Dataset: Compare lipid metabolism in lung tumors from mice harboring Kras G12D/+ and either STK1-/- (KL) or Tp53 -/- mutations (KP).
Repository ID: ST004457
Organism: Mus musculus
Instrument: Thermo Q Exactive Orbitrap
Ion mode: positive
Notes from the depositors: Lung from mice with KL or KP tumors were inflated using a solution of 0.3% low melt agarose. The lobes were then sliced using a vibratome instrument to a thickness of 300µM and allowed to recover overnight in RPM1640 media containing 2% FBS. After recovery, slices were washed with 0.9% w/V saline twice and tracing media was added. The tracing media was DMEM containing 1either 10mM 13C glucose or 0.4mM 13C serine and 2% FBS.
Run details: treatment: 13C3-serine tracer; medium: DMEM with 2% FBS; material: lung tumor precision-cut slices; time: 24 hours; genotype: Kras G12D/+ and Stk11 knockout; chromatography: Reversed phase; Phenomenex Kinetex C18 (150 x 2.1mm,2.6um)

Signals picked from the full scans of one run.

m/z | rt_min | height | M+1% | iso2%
878.590 | 11.45 | 7.1e5 | - | -
825.563 | 11.46 | 3.0e6 | 47 | 20
740.520 | 11.46 | 2.4e6 | 45 | -
646.582 | 11.46 | 2.3e6 | 59 | -
825.693 | 11.46 | 2.1e6 | 64 | 23
547.472 | 11.46 | 2.1e6 | 28 | -
945.773 | 11.46 | 1.7e6 | - | -
850.559 | 11.46 | 1.2e6 | 49 | -
746.533 | 11.46 | 1.2e6 | - | -
777.564 | 11.46 | 1.1e6 | - | -
516.426 | 11.46 | 1.0e6 | - | -
1522.086 | 11.46 | 9.0e5 | 82 | -
886.822 | 11.46 | 8.4e5 | - | -
696.496 | 11.46 | 8.2e5 | - | -
974.817 | 11.46 | 7.6e5 | - | -
1510.084 | 11.47 | 3.9e6 | 86 | -
1448.069 | 11.47 | 3.5e6 | 84 | -
802.535 | 11.47 | 2.2e6 | 54 | -
906.791 | 11.47 | 1.5e6 | 65 | 28
607.493 | 11.47 | 8.5e5 | - | -
886.786 | 11.47 | 8.4e5 | - | -
1256.792 | 11.47 | 8.2e5 | - | -
741.670 | 11.47 | 8.2e5 | - | -
714.543 | 11.47 | 7.9e5 | - | -
714.618 | 11.47 | 7.6e5 | - | -
563.540 | 11.47 | 6.6e5 | - | -
868.821 | 11.47 | 6.4e5 | - | -
641.550 | 11.47 | 6.4e5 | - | -
721.585 | 11.48 | 7.6e6 | 44 | -
946.785 | 11.48 | 3.2e6 | 82 | 31
824.579 | 11.48 | 2.9e6 | 47 | 27
835.622 | 11.48 | 2.4e6 | 52 | -
1453.100 | 11.48 | 1.3e6 | 67 | 42
782.723 | 11.48 | 1.1e6 | 52 | -
818.593 | 11.48 | 1.1e6 | - | -
808.513 | 11.48 | 9.1e5 | - | -
742.673 | 11.48 | 6.4e5 | - | -
897.585 | 11.49 | 2.9e6 | 46 | -
637.556 | 11.49 | 2.4e6 | 47 | -
688.528 | 11.49 | 2.3e6 | 35 | -
